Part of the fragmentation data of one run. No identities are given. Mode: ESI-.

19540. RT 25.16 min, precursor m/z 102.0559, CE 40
50.0556 6
61.9882 15
73.0294 42
97.9014 6
102.0560 100

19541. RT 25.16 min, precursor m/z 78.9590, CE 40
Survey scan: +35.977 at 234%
78.9188 6
78.9590 100

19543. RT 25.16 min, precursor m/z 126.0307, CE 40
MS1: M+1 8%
55.0301 21
126.0307 100

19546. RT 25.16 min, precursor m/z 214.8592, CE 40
114.9341 35
116.9284 34
197.8566 100
214.8592 56

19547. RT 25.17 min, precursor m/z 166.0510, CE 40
68.9956 5
79.9573 55
80.9651 4
166.0542 100

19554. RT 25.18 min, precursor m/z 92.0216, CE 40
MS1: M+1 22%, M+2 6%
59.9670 5
60.9666 6
65.0144 21
74.9908 23
75.9902 100
75.9943 17
92.0207 8
92.0255 17

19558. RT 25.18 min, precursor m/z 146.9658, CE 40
61.9882 100
66.8945 8
91.9604 8

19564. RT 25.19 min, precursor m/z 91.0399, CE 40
59.9671 6
74.9907 100

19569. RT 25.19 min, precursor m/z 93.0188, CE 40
65.0394 41
73.0114 56
74.9907 100
76.9875 60

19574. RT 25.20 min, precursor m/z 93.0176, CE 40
65.0395 33
73.0114 62
74.9907 100
76.9875 70

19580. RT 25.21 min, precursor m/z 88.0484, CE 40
57.2195 11
63.7533 13
71.5544 12
88.0485 100

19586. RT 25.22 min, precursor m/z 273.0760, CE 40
61.9882 39
116.9284 100

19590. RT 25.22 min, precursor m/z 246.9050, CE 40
233.7372 5
246.9052 100

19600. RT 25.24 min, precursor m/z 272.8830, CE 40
61.9882 24
116.9285 100
272.8836 22

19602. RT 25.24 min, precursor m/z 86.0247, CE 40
85.9996 100
86.0246 7
86.0326 6
86.0610 4

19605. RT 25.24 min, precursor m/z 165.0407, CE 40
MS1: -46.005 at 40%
74.9906 9
79.9573 53
91.0220 5
121.0295 24
149.0094 100
165.0409 22

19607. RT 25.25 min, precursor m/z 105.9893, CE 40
50.0184 4
59.9964 100
64.0191 10
65.0143 13
78.9590 94
105.9890 14

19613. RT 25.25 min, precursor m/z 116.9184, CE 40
99.9258 100

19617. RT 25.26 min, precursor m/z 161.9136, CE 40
115.9207 100
161.9137 19

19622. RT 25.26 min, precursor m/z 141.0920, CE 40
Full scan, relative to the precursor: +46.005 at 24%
111.9846 11
141.0921 100

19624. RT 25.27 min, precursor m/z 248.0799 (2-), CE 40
79.9571 5
114.5871 3
151.3997 3
184.0017 74
184.5041 11
192.0664 3
248.0801 100
322.5129 3

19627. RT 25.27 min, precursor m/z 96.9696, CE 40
78.9590 100
96.9696 16

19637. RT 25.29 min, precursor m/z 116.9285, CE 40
100.9258 100

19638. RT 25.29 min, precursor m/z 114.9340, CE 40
71.0501 11
97.9312 26
114.9340 100

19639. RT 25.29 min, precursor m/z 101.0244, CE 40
57.0342 100
101.0246 65

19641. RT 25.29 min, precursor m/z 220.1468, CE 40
55.0443 2
55.0469 2
116.9279 1
134.0688 1
148.0525 6
202.8537 1
205.1232 27
220.1471 100

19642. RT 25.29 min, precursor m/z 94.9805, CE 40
77.9695 100
78.9590 25

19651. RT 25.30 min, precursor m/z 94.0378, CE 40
66.0348 7
76.9699 70
94.0377 100

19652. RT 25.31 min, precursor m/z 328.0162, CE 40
116.9284 100
233.8711 5

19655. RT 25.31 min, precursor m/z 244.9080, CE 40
61.9449 4
77.9415 4
78.9584 4
86.9503 4
100.0398 4
106.9182 5
152.8645 4
152.9117 5
197.8350 4
198.9040 11
244.9081 100

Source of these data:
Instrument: Thermo Q Exactive HF-X Orbitrap
Method: data-dependent MS/MS, negative mode
Run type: pooled QC
This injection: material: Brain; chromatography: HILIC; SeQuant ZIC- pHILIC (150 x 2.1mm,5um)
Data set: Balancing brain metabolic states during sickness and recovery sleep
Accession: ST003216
